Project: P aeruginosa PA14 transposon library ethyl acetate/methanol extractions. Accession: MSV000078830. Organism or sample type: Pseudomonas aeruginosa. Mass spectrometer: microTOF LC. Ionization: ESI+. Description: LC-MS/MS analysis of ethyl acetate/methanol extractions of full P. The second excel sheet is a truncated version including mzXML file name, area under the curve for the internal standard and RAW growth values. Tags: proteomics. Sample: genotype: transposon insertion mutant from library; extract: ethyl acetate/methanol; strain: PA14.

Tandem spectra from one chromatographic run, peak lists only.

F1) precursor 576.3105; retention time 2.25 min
110.0727 (29), 120.0809 (15), 155.0900 (26), 183.1493 (24), 195.1121 (9),
199.1055 (11), 211.1390 (7), 216.0967 (10), 217.1222 (79), 218.1331 (11),
223.1536 (7), 226.1213 (10), 229.1562 (9), 230.1503 (7), 235.1180 (43),
245.1313 (12), 249.0984 (12), 251.1443 (10), 259.1379 (16), 266.1240 (45),
267.1277 (13), 314.1688 (100), 315.1585 (18), 331.1567 (17), 332.1699 (7),
345.1649 (15), 363.1763 (33), 373.1555 (7), 391.1725 (9), 405.7194 (9),
419.7197 (9), 428.2114 (30), 429.2115 (14), 477.2589 (7), 501.2545 (9),
573.3138 (10)

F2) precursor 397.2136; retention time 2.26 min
70.0680 (28), 87.0594 (9), 127.0881 (9), 139.0932 (9), 143.1181 (10),
146.0721 (8), 147.0753 (12), 156.0754 (13), 160.0904 (9), 163.1291 (10),
167.0767 (9), 169.0635 (17), 171.1072 (14), 178.1378 (17), 183.1547 (13),
185.1287 (8), 197.1131 (8), 201.1066 (10), 209.0846 (9), 211.1325 (7),
212.1001 (8), 217.1327 (8), 229.1568 (100), 230.1579 (11), 236.1779 (8),
244.0896 (11), 253.1346 (9), 265.1289 (8), 266.1054 (15), 276.1600 (9),
290.1891 (10), 316.1087 (8), 324.1375 (8), 351.1967 (8), 353.1510 (8),
380.1449 (8)

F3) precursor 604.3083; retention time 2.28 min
70.0705 (8), 72.0832 (5), 116.0739 (12), 136.0766 (38), 169.1345 (100),
197.1291 (62), 198.1336 (12), 201.1233 (11), 217.1242 (6), 227.1034 (78),
229.1190 (12), 230.1241 (6), 233.1295 (84), 234.1259 (8), 245.1133 (18),
261.1241 (83), 262.1279 (25), 293.1182 (8), 298.1745 (9), 314.1946 (6),
315.1687 (8), 326.1720 (98), 327.1776 (12), 332.1992 (6), 342.1829 (18),
344.1790 (7), 360.1947 (45), 361.1952 (14), 423.2262 (4), 441.2350 (29),
442.2355 (12), 461.2366 (21), 472.2131 (5), 489.2355 (79), 490.2299 (12),
507.2409 (5)

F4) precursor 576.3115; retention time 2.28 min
110.0716 (34), 120.0843 (10), 126.0577 (10), 155.0907 (22), 167.1178 (11),
169.1344 (14), 181.0907 (11), 195.1135 (18), 198.1168 (15), 207.1248 (12),
211.1407 (19), 217.1236 (66), 218.1337 (22), 219.1185 (11), 226.1226 (32),
229.1520 (13), 235.1209 (28), 237.1288 (15), 245.1228 (51), 246.1252 (10),
259.1309 (11), 266.1276 (40), 292.1278 (11), 312.1656 (10), 314.1732 (100),
315.1624 (27), 331.1628 (47), 332.1559 (10), 363.1767 (59), 363.6671 (12),
406.2230 (12), 419.7185 (12), 428.2124 (61), 429.2156 (13), 500.2338 (14),
573.3122 (18)

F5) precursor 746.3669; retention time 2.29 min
70.0682 (13), 147.1117 (12), 148.0480 (8), 166.0647 (11), 167.0798 (15),
195.0800 (20), 217.1332 (100), 226.1558 (37), 227.1361 (9), 231.0905 (7),
244.1677 (70), 245.1696 (15), 256.1304 (12), 259.0841 (35), 284.1292 (11),
292.1341 (15), 301.1666 (7), 315.1684 (9), 325.2054 (8), 328.1589 (10),
356.1370 (16), 383.1795 (16), 388.6678 (9), 391.2429 (12), 440.2070 (8),
475.2050 (9), 476.2079 (9), 488.2910 (25), 489.2867 (10), 491.2270 (9),
503.2016 (9), 619.3507 (11), 682.3494 (22), 683.3586 (25), 743.4200 (8),
746.3595 (38)

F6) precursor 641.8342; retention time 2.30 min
126.0554 (18), 127.0952 (13), 169.1344 (12), 183.1512 (18), 217.1178 (75),
218.1110 (17), 226.1173 (24), 227.1034 (19), 230.1030 (11), 235.1209 (21),
244.1312 (26), 245.1191 (15), 263.1396 (12), 266.1224 (19), 269.1124 (29),
294.1167 (17), 312.1617 (12), 314.1713 (100), 324.6539 (11), 326.1740 (12),
332.1547 (14), 355.1617 (24), 363.1789 (14), 365.7184 (15), 380.1870 (15),
380.6667 (12), 391.1762 (16), 396.2268 (13), 397.1628 (27), 415.2154 (16),
455.1906 (11), 456.2159 (13), 469.2417 (17), 472.2480 (24), 485.7467 (13),
595.2996 (12)

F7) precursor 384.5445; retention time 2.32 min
86.0986 (19), 101.0720 (23), 110.0727 (100), 116.0673 (8), 138.0651 (13),
155.0908 (31), 156.0912 (8), 166.0647 (9), 170.1058 (9), 180.0726 (8),
184.1513 (12), 187.1040 (8), 199.1090 (11), 207.1260 (9), 211.1493 (12),
215.1405 (13), 217.1118 (30), 218.1204 (10), 219.1374 (11), 229.1580 (19),
235.1209 (22), 237.1254 (34), 244.1392 (9), 248.1138 (15), 249.0974 (18),
250.1314 (9), 259.1350 (18), 266.1252 (39), 267.1330 (10), 292.1593 (9),
315.1530 (12), 319.1602 (9), 332.1506 (9), 335.1740 (12), 340.6734 (21),
363.1766 (21)

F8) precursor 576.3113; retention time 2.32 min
70.0682 (13), 84.0450 (12), 110.0754 (22), 112.0882 (11), 120.0827 (14),
127.0880 (21), 175.0941 (22), 183.1472 (15), 211.1415 (23), 217.1252 (90),
223.1573 (35), 226.1154 (20), 231.1623 (12), 235.1184 (40), 237.1289 (18),
245.1277 (17), 249.1040 (13), 251.1414 (23), 259.1355 (19), 266.1225 (45),
269.1128 (12), 276.1663 (14), 279.1346 (29), 286.1817 (13), 312.1626 (12),
314.1671 (100), 315.1637 (30), 326.2064 (13), 331.1592 (19), 332.1523 (13),
347.1750 (13), 363.1783 (33), 405.7188 (33), 428.2109 (35), 573.3096 (17),
574.2994 (20)

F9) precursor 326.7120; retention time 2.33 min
70.0637 (33), 72.0800 (10), 73.0878 (10), 84.0469 (11), 87.1010 (7),
100.0728 (8), 101.0699 (10), 102.0592 (9), 110.0729 (19), 137.0036 (8),
141.0999 (9), 146.0288 (14), 147.0774 (100), 154.1621 (8), 155.1212 (7),
169.1301 (35), 176.1187 (7), 181.1284 (8), 183.1482 (15), 185.1657 (27),
187.1082 (10), 197.1439 (9), 201.0884 (8), 211.1425 (26), 213.1559 (11),
226.1573 (9), 227.1044 (45), 230.1530 (7), 244.1322 (62), 245.1349 (15),
250.1213 (10), 280.1464 (10), 282.2147 (16), 289.2124 (8), 302.1421 (10),
322.1664 (8)

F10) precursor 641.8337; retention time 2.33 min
86.0986 (14), 110.0740 (19), 166.0625 (11), 186.1201 (13), 196.0878 (13),
198.1228 (32), 213.0913 (20), 217.1201 (40), 218.1204 (12), 226.1181 (76),
227.1192 (27), 235.1263 (10), 244.1315 (22), 251.1428 (12), 252.0809 (13),
258.1094 (26), 268.1745 (11), 269.1064 (36), 286.1291 (17), 302.1453 (16),
312.1502 (16), 314.1689 (100), 315.1772 (13), 316.1844 (13), 355.1558 (44),
358.1717 (12), 363.1708 (16), 366.1733 (12), 380.1695 (34), 397.1676 (20),
413.2445 (17), 414.2267 (10), 430.7805 (11), 471.2460 (17), 472.2391 (68),
559.2675 (11)

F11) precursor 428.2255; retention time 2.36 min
70.0671 (25), 84.0446 (13), 86.0965 (11), 110.0745 (13), 130.0488 (11),
141.1034 (12), 148.0637 (13), 155.0921 (15), 183.1512 (18), 185.1583 (15),
186.1288 (16), 196.0989 (12), 211.1451 (13), 215.1406 (100), 217.1145 (13),
226.1236 (12), 229.1555 (11), 235.1155 (12), 241.1118 (11), 247.1230 (15),
255.1162 (10), 259.1331 (31), 263.1338 (10), 266.1281 (31), 269.1077 (47),
284.1221 (38), 297.1472 (11), 302.1482 (30), 316.1455 (12), 318.1521 (12),
324.6586 (10), 345.1711 (10), 374.1536 (14), 380.1678 (18), 391.1725 (10),
397.1763 (20)

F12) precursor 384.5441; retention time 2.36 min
83.0624 (12), 84.0452 (19), 86.0987 (22), 102.0528 (11), 110.0740 (100),
122.0798 (13), 139.0707 (13), 155.0947 (55), 156.0954 (12), 165.0725 (11),
174.1198 (11), 181.0890 (12), 183.1482 (12), 193.1155 (17), 202.1022 (17),
207.1305 (17), 208.1060 (16), 211.1375 (23), 215.1395 (29), 217.1234 (40),
218.7895 (18), 219.1147 (32), 223.1671 (14), 235.1176 (40), 237.1211 (17),
259.1318 (54), 266.1291 (63), 273.1178 (13), 276.1071 (24), 292.1445 (16),
296.1533 (12), 297.1363 (12), 300.1489 (16), 315.1489 (26), 359.1659 (14),
363.1789 (37)

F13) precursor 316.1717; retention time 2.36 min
70.0630 (17), 84.0486 (11), 102.0528 (10), 107.0579 (17), 112.0883 (30),
119.0703 (14), 125.1055 (13), 127.0810 (13), 147.0753 (14), 153.0701 (15),
155.1246 (9), 157.0964 (11), 161.1245 (11), 164.0917 (10), 167.0850 (11),
172.1404 (13), 184.0823 (12), 185.0782 (15), 195.0776 (28), 196.0586 (10),
200.1589 (28), 203.1133 (11), 207.1169 (10), 209.1307 (12), 213.0875 (86),
217.1051 (11), 227.1128 (15), 235.1407 (11), 252.1317 (12), 255.1171 (15),
261.1275 (10), 267.0838 (10), 272.1376 (100), 273.1416 (14), 279.1873 (11),
316.1732 (18)

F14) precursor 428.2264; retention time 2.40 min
70.0730 (3), 86.0986 (5), 110.0730 (3), 116.0732 (3), 147.0753 (3),
149.0609 (2), 155.0828 (11), 157.1307 (3), 165.0806 (3), 169.1373 (4),
183.1476 (3), 185.1642 (12), 186.1270 (4), 197.1320 (2), 198.2334 (2),
199.1069 (3), 207.1213 (4), 211.1425 (6), 212.1465 (3), 213.1592 (3),
215.1405 (100), 216.1425 (11), 217.1149 (5), 221.1082 (3), 229.1562 (3),
255.1263 (2), 259.1289 (2), 266.1302 (4), 269.1062 (5), 279.1233 (2),
284.1247 (10), 363.1876 (3), 366.6824 (2), 380.1785 (6), 388.2032 (2),
397.1840 (3)

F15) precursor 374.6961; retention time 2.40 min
70.0683 (19), 84.0429 (16), 87.0951 (11), 102.0577 (10), 116.0708 (7),
117.0686 (8), 120.0879 (10), 122.0586 (9), 130.0877 (12), 132.9384 (11),
147.1157 (28), 160.0905 (8), 167.0826 (95), 168.0823 (42), 181.1387 (8),
185.0897 (25), 195.0713 (15), 198.1347 (7), 206.1090 (8), 215.0947 (14),
217.1321 (42), 218.1206 (18), 219.1385 (8), 226.1525 (27), 227.1171 (10),
229.1489 (8), 233.0971 (12), 244.1665 (100), 245.1600 (14), 246.1354 (9),
255.1059 (11), 259.1125 (8), 298.1369 (7), 318.1975 (7), 323.1628 (7),
328.1897 (7)

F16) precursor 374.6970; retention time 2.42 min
70.0629 (18), 71.0695 (5), 84.0496 (9), 84.0860 (10), 86.0927 (5),
97.0733 (5), 110.0729 (9), 120.0831 (18), 130.0898 (9), 139.0931 (10),
141.0697 (6), 142.0556 (6), 147.1131 (29), 155.0815 (8), 167.0818 (100),
168.0783 (13), 169.0599 (9), 177.0589 (6), 185.0934 (71), 187.0954 (6),
197.1360 (8), 198.1282 (9), 209.1355 (8), 217.1355 (26), 218.1357 (9),
218.2523 (5), 226.1552 (19), 227.1433 (9), 229.1132 (6), 233.0924 (12),
234.0993 (6), 244.1651 (100), 245.1591 (14), 254.1460 (8), 351.1772 (6),
360.1932 (7)

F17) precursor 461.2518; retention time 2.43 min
68.0503 (3), 101.0764 (4), 113.0756 (3), 129.1008 (4), 143.1211 (3),
148.0586 (3), 157.0980 (33), 158.1045 (3), 162.1048 (4), 170.1390 (4),
197.1298 (5), 198.1346 (3), 199.1497 (3), 201.1246 (6), 205.1015 (20),
207.1167 (7), 215.1398 (7), 229.1543 (100), 230.1577 (10), 233.0989 (3),
244.1292 (7), 245.1263 (5), 249.1178 (3), 263.1401 (5), 264.1230 (3),
265.1391 (3), 275.1651 (3), 279.1555 (3), 282.1558 (5), 295.1287 (4),
309.2332 (4), 316.1426 (3), 360.2074 (4), 361.1932 (3), 372.1955 (4),
446.1967 (4)

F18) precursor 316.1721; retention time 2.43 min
86.0986 (6), 87.0594 (7), 103.0532 (5), 112.0950 (7), 119.0771 (6),
141.0999 (7), 142.0632 (6), 142.1163 (7), 149.0686 (6), 153.0837 (7),
155.0815 (8), 157.1083 (6), 167.0849 (5), 172.0734 (6), 183.1212 (25),
184.1081 (5), 187.0954 (8), 188.0739 (7), 195.0746 (10), 196.1299 (7),
200.1486 (15), 205.0827 (8), 210.0811 (5), 213.0878 (23), 214.0930 (9),
229.1405 (6), 238.1185 (7), 244.1891 (6), 247.1163 (9), 255.1115 (13),
260.0534 (11), 271.1932 (6), 272.1356 (100), 273.1450 (17), 301.1047 (7),
316.1766 (12)

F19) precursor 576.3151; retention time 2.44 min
72.0832 (16), 110.0720 (32), 136.0726 (25), 148.0586 (14), 155.0895 (27),
157.1111 (21), 183.1513 (26), 186.1288 (17), 195.1088 (17), 197.1086 (21),
211.1408 (53), 212.1557 (21), 213.1158 (20), 215.1328 (17), 217.1236 (100),
218.1130 (18), 223.1551 (38), 229.1522 (19), 235.1210 (16), 245.1201 (14),
249.1075 (26), 251.1507 (64), 259.1404 (28), 266.1258 (50), 314.1731 (67),
314.6580 (33), 315.1630 (19), 326.2115 (19), 340.6735 (14), 363.1758 (84),
364.1759 (19), 420.2487 (16), 476.2585 (16), 502.1942 (14), 573.3193 (45),
574.3257 (23)

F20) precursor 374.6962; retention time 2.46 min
70.0661 (26), 84.0464 (18), 86.0987 (8), 87.0476 (8), 94.0670 (7),
96.0775 (8), 104.0528 (22), 106.0513 (7), 115.0568 (7), 120.0830 (48),
122.0624 (14), 129.1052 (14), 130.0916 (12), 141.1119 (7), 147.1154 (75),
167.0825 (85), 168.0851 (20), 174.1115 (9), 185.0917 (49), 186.0943 (11),
197.1243 (12), 209.1279 (9), 213.1286 (7), 215.1411 (10), 217.1370 (46),
225.1236 (7), 226.1590 (33), 227.0597 (7), 227.1365 (8), 233.0991 (12),
234.0944 (7), 243.1275 (9), 244.1656 (100), 245.1611 (24), 342.6652 (8),
370.1971 (8)

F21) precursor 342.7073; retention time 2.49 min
70.0663 (13), 83.0623 (3), 86.0974 (35), 87.0951 (4), 102.0528 (10),
129.0646 (4), 130.0804 (4), 136.0727 (4), 158.1126 (4), 166.0156 (4),
169.0745 (3), 175.1389 (3), 176.0850 (4), 180.0999 (4), 183.1446 (6),
184.0391 (4), 185.1625 (8), 186.1609 (4), 190.9073 (5), 197.1120 (4),
205.1218 (4), 210.1089 (4), 213.0877 (14), 213.1621 (6), 214.1270 (5),
215.1389 (100), 216.1435 (11), 217.1365 (6), 228.1685 (3), 230.1165 (14),
235.1167 (3), 243.1321 (62), 244.1343 (8), 248.1507 (4), 281.0862 (4),
310.2118 (4)

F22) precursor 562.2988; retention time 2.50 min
70.0736 (4), 84.0411 (4), 104.0550 (8), 112.0748 (6), 130.0780 (5),
141.0607 (5), 157.1326 (9), 175.1069 (7), 179.1090 (3), 180.1170 (3),
185.0920 (15), 188.0768 (4), 195.1186 (3), 199.1178 (3), 201.1138 (4),
203.1017 (12), 205.1036 (3), 212.1465 (6), 214.1287 (4), 218.1300 (3),
223.1480 (3), 226.1488 (3), 229.1550 (100), 230.1564 (12), 238.2100 (3),
260.0984 (3), 272.1074 (3), 314.1173 (3), 316.1337 (7), 317.1296 (3),
360.2084 (4), 361.1895 (5), 382.2108 (3), 519.2933 (5), 536.3535 (3),
548.7955 (3)

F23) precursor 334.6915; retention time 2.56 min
70.0675 (30), 86.0974 (18), 87.1009 (10), 96.0793 (6), 98.0869 (5),
110.0260 (7), 113.1055 (6), 125.0741 (12), 137.0531 (5), 141.1058 (15),
142.1190 (5), 155.1132 (8), 156.1023 (49), 166.0839 (6), 167.0827 (29),
172.1067 (6), 183.1203 (13), 184.1073 (21), 187.0430 (4), 195.0781 (26),
201.1244 (100), 202.1324 (15), 212.1029 (45), 213.1027 (7), 221.1337 (4),
223.1547 (7), 229.1545 (35), 230.1529 (7), 237.1288 (5), 239.1378 (10),
241.1307 (5), 264.1360 (16), 280.1610 (4), 308.1543 (8), 309.1462 (19),
310.1490 (5)

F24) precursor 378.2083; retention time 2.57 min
70.0659 (19), 84.0761 (9), 86.0982 (60), 87.0593 (11), 112.0814 (10),
120.0807 (19), 130.0730 (10), 133.0485 (9), 139.0855 (10), 141.1041 (9),
147.1138 (11), 157.0627 (13), 159.0677 (9), 167.0825 (46), 168.0915 (12),
175.0797 (14), 183.1531 (10), 184.1096 (44), 189.0709 (10), 195.0778 (14),
201.1245 (17), 203.0754 (16), 212.0991 (21), 213.1113 (22), 217.1324 (12),
229.1558 (100), 234.1347 (9), 240.1453 (17), 243.1342 (12), 251.1304 (11),
261.1581 (9), 263.1407 (16), 264.1326 (12), 280.1890 (10), 299.1169 (10),
300.1134 (11)

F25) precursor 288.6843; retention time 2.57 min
70.0673 (15), 81.0415 (8), 84.0410 (9), 86.0985 (16), 93.0465 (17),
102.0913 (12), 107.0644 (9), 110.0712 (94), 111.0777 (15), 112.0814 (11),
116.0685 (19), 132.0798 (7), 135.0410 (9), 137.0707 (8), 160.0629 (8),
169.1012 (10), 178.1328 (63), 179.1388 (15), 181.1105 (9), 186.1324 (8),
187.1339 (7), 191.1274 (8), 206.1270 (21), 212.1370 (10), 214.1377 (8),
217.0954 (9), 218.1297 (8), 219.0722 (7), 223.1559 (100), 224.1562 (29),
233.1409 (7), 235.1317 (7), 244.1889 (6), 251.1542 (20), 252.1561 (11),
270.1863 (9)

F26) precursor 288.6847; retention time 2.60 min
70.0658 (8), 71.0695 (3), 83.0624 (8), 86.1005 (7), 88.1093 (4),
95.0611 (10), 110.0729 (100), 111.0749 (5), 116.0712 (15), 117.0756 (11),
136.0908 (3), 138.0759 (4), 148.0904 (3), 149.1077 (4), 149.1777 (3),
155.0976 (7), 159.0679 (5), 164.0750 (3), 176.1105 (4), 178.1325 (56),
187.0869 (4), 188.0733 (3), 190.1332 (4), 194.1745 (4), 202.1113 (5),
206.1269 (10), 209.9890 (3), 222.1096 (6), 223.1562 (73), 224.1600 (7),
233.1266 (4), 234.1254 (6), 251.1476 (8), 252.1539 (5), 253.1551 (4),
262.1071 (5)

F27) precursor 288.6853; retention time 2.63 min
70.0684 (28), 83.0604 (10), 84.0763 (3), 86.0983 (6), 93.0468 (6),
95.0614 (11), 110.0729 (100), 111.0738 (9), 116.0715 (29), 120.1160 (2),
121.0402 (3), 122.0831 (2), 123.0634 (4), 126.0557 (2), 147.0813 (3),
155.0978 (3), 161.1096 (4), 178.1348 (74), 179.1363 (10), 180.1359 (4),
181.1123 (4), 183.1479 (5), 193.1513 (2), 194.1181 (3), 203.1187 (2),
206.1268 (5), 207.1351 (4), 211.1243 (3), 223.1559 (68), 224.1618 (7),
233.1416 (3), 234.1243 (3), 251.1487 (17), 252.1449 (3), 257.0751 (3),
286.1859 (4)

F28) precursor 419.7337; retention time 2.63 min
70.0654 (6), 84.0423 (5), 127.0884 (14), 128.0891 (5), 133.0563 (6),
138.1277 (10), 155.0829 (100), 156.0880 (8), 183.1498 (44), 184.1086 (9),
185.0908 (6), 189.1065 (5), 195.1140 (5), 211.1564 (7), 213.0846 (18),
217.1368 (30), 223.1465 (6), 226.1232 (8), 230.1111 (35), 231.1155 (13),
240.1678 (22), 245.1256 (17), 246.1259 (6), 252.1365 (26), 261.0146 (6),
267.1648 (5), 268.1687 (5), 269.1299 (5), 279.1664 (6), 285.1840 (6),
302.1461 (8), 337.2225 (23), 344.6981 (5), 349.1892 (6), 370.2191 (9),
399.2097 (8)

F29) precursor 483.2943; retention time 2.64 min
84.0822 (15), 86.0970 (17), 110.0732 (16), 169.1349 (15), 171.1053 (14),
183.1426 (16), 195.1170 (28), 197.1314 (14), 199.0978 (16), 211.1478 (28),
213.0910 (26), 215.1407 (100), 227.1079 (19), 230.1085 (15), 248.0998 (17),
260.0887 (15), 266.1891 (17), 283.1424 (15), 288.1843 (13), 294.1844 (20),
296.6754 (31), 308.1910 (23), 309.1941 (21), 323.6793 (22), 344.6744 (13),
365.2211 (20), 366.4146 (15), 381.6634 (15), 391.2428 (20), 409.2574 (22),
410.2482 (19), 417.7315 (13), 423.2343 (14), 426.2558 (14), 428.2776 (14),
446.2247 (13)

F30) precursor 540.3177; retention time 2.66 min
86.0994 (10), 98.0602 (7), 101.0733 (5), 141.1023 (10), 155.1185 (11),
167.1206 (6), 195.1108 (11), 200.1385 (72), 201.1379 (9), 211.1453 (23),
215.1386 (100), 216.1375 (5), 228.1385 (11), 230.1181 (7), 288.1662 (5),
294.1764 (7), 296.1516 (7), 297.1801 (5), 308.1980 (16), 310.1843 (5),
310.6698 (5), 311.2097 (5), 312.1922 (11), 325.2081 (7), 340.1734 (5),
365.2208 (5), 381.2518 (5), 391.2327 (10), 392.2420 (5), 409.2402 (16),
417.7307 (6), 426.2701 (10), 440.2593 (5), 493.2877 (5), 509.3183 (6),
537.3032 (7)

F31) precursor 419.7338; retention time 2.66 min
70.0673 (18), 80.0520 (10), 86.0927 (9), 120.0867 (15), 127.0875 (48),
133.0634 (12), 138.1326 (15), 155.0809 (100), 167.0850 (8), 183.1474 (30),
184.1459 (19), 195.1136 (11), 198.1257 (17), 212.1150 (8), 213.0855 (22),
217.1345 (60), 218.1324 (11), 229.1331 (10), 230.1128 (56), 231.1211 (9),
240.1734 (17), 245.1307 (22), 246.1335 (22), 250.1591 (11), 252.1399 (31),
257.1302 (12), 284.1279 (12), 302.1455 (9), 307.0237 (14), 327.1899 (12),
333.9889 (8), 337.2244 (51), 338.2309 (10), 391.2232 (9), 399.2008 (15),
402.7038 (9)

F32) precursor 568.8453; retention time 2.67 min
70.0652 (5), 86.0986 (4), 104.0391 (5), 133.0581 (6), 155.0736 (3),
183.1167 (4), 198.1233 (5), 201.1246 (4), 212.1057 (4), 213.0890 (13),
214.1676 (4), 215.1374 (10), 226.1207 (45), 227.1168 (4), 229.1530 (5),
230.1160 (100), 231.1091 (5), 243.1329 (9), 244.1323 (4), 271.1199 (4),
302.1566 (5), 309.1574 (4), 339.2017 (14), 340.2052 (8), 353.1857 (4),
356.2193 (6), 366.2675 (3), 371.1913 (5), 371.6916 (3), 381.2144 (4),
440.2358 (5), 453.2877 (4), 468.2406 (19), 469.2437 (15), 485.2699 (3),
524.7545 (4)

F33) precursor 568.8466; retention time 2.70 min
70.0669 (13), 84.0467 (5), 84.0864 (6), 86.0976 (5), 102.0572 (5),
115.0873 (6), 127.0917 (5), 129.1027 (8), 133.0604 (9), 155.0833 (9),
169.1317 (8), 173.1368 (5), 185.1678 (4), 186.1239 (14), 197.1285 (7),
198.1221 (15), 199.1098 (8), 200.1685 (6), 210.1650 (6), 211.1416 (8),
213.0882 (18), 215.1373 (10), 225.1231 (7), 226.1209 (51), 227.1203 (7),
228.1696 (8), 230.1157 (100), 231.1150 (10), 242.1485 (4), 243.1353 (23),
284.1267 (7), 312.1597 (4), 339.2024 (33), 356.2177 (11), 468.2474 (26),
485.2737 (5)

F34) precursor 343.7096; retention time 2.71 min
70.0682 (24), 112.0867 (25), 116.0706 (12), 125.1053 (17), 129.1079 (12),
138.0875 (13), 141.0847 (17), 155.0814 (17), 158.0900 (14), 165.0886 (14),
169.1089 (94), 170.1056 (16), 186.1292 (31), 187.1649 (15), 190.1328 (16),
197.1020 (39), 207.1132 (14), 211.1632 (13), 214.1334 (100), 216.1384 (14),
217.1337 (28), 220.0260 (14), 229.1531 (12), 236.1384 (14), 239.1353 (12),
243.1441 (16), 257.1275 (18), 266.1618 (19), 269.1604 (13), 277.1244 (12),
278.1642 (13), 284.2043 (14), 294.1546 (20), 310.1865 (19), 311.1814 (15),
320.1786 (12)

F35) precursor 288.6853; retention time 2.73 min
70.0664 (12), 71.0641 (3), 83.0623 (4), 84.0878 (2), 85.0844 (2),
86.0956 (6), 93.0460 (3), 95.0621 (15), 96.0633 (2), 107.0559 (2),
110.0735 (100), 111.0783 (6), 116.0715 (19), 132.0773 (2), 138.0651 (3),
149.1075 (2), 155.0974 (2), 166.0566 (1), 176.0905 (2), 178.1354 (73),
179.1361 (3), 193.1321 (3), 202.1021 (2), 206.1282 (6), 207.1306 (1),
217.1425 (1), 219.1572 (2), 223.1562 (44), 224.1615 (11), 233.1368 (2),
234.1311 (4), 245.0936 (1), 251.1535 (23), 252.1555 (5), 265.1288 (1),
266.1267 (1)

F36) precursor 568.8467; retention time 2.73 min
70.0659 (3), 115.0918 (5), 129.1017 (7), 130.0512 (5), 183.1551 (3),
186.1167 (4), 197.1248 (4), 198.1276 (8), 200.1722 (4), 211.1510 (5),
213.0866 (18), 214.1141 (7), 225.1331 (3), 226.1163 (49), 227.1208 (8),
229.1566 (3), 230.1146 (100), 231.1142 (10), 232.1177 (3), 243.1391 (6),
284.1348 (3), 299.2494 (3), 314.8406 (3), 325.1853 (4), 337.2233 (3),
339.2011 (23), 340.2040 (5), 342.2511 (4), 348.2091 (4), 356.2213 (5),
388.3412 (3), 440.2438 (6), 452.2783 (3), 453.2809 (3), 468.2448 (18),
469.2429 (4)

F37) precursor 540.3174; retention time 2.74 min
86.1009 (11), 110.0754 (8), 126.0599 (11), 141.1046 (12), 155.1206 (25),
167.1193 (15), 197.1304 (13), 200.1385 (38), 201.1410 (9), 211.1508 (11),
213.0944 (7), 215.1388 (100), 216.1457 (8), 228.1355 (19), 229.1554 (18),
230.1200 (8), 279.1445 (7), 280.1251 (8), 288.1728 (10), 294.1795 (8),
308.1965 (20), 312.2035 (10), 325.1866 (16), 381.2519 (11), 391.2337 (12),
392.2324 (15), 409.2380 (12), 412.0308 (8), 419.4389 (8), 426.2580 (9),
427.2693 (9), 453.2300 (8), 505.2414 (8), 509.3013 (11), 537.2959 (8),
538.3183 (8)

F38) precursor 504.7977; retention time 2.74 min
70.0682 (15), 129.0944 (8), 136.0776 (37), 155.0874 (12), 167.1035 (9),
169.1339 (12), 182.0899 (9), 183.1415 (12), 197.1329 (15), 198.1244 (15),
212.1326 (9), 213.0932 (10), 215.1398 (38), 226.1215 (25), 227.1271 (16),
229.1484 (10), 230.1132 (100), 244.1630 (12), 246.1353 (9), 248.1595 (10),
268.1558 (9), 270.1161 (9), 292.1293 (12), 308.1732 (9), 321.1605 (9),
323.1627 (10), 325.1839 (24), 339.2039 (16), 356.2602 (11), 357.2233 (11),
371.6914 (9), 390.2403 (11), 395.2047 (9), 410.2798 (15), 438.2636 (9),
468.2439 (14)

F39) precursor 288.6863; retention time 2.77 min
70.0675 (12), 80.0519 (2), 83.0609 (4), 84.0819 (4), 86.0960 (5),
93.0467 (5), 95.0623 (9), 107.0668 (2), 110.0725 (100), 111.0729 (6),
112.0747 (1), 116.0710 (17), 117.0823 (1), 126.0911 (2), 138.0694 (2),
149.1126 (2), 155.1010 (4), 161.1081 (2), 163.1126 (1), 178.1340 (41),
179.1385 (6), 181.1087 (5), 182.0983 (1), 193.1350 (3), 202.1563 (1),
206.1277 (7), 220.1524 (2), 221.1576 (2), 223.1554 (53), 224.1611 (8),
225.1710 (2), 233.1383 (2), 234.1200 (2), 251.1499 (14), 252.1495 (3),
267.1147 (1)

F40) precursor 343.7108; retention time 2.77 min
70.0658 (43), 112.0877 (25), 116.0706 (10), 120.0888 (8), 127.0880 (12),
139.1005 (8), 140.0795 (14), 151.0988 (7), 152.0797 (10), 154.1019 (7),
155.0793 (14), 157.1066 (13), 164.1236 (9), 167.0889 (8), 169.1100 (46),
172.1138 (6), 183.1492 (25), 186.1365 (28), 197.1024 (24), 204.9847 (8),
214.1314 (100), 217.1307 (12), 223.1508 (7), 224.1443 (14), 229.1590 (15),
232.1686 (7), 234.1216 (14), 236.0894 (7), 260.1495 (7), 267.1876 (7),
274.1506 (7), 277.1351 (7), 283.2028 (7), 295.1942 (7), 299.1500 (7),
311.1865 (11)
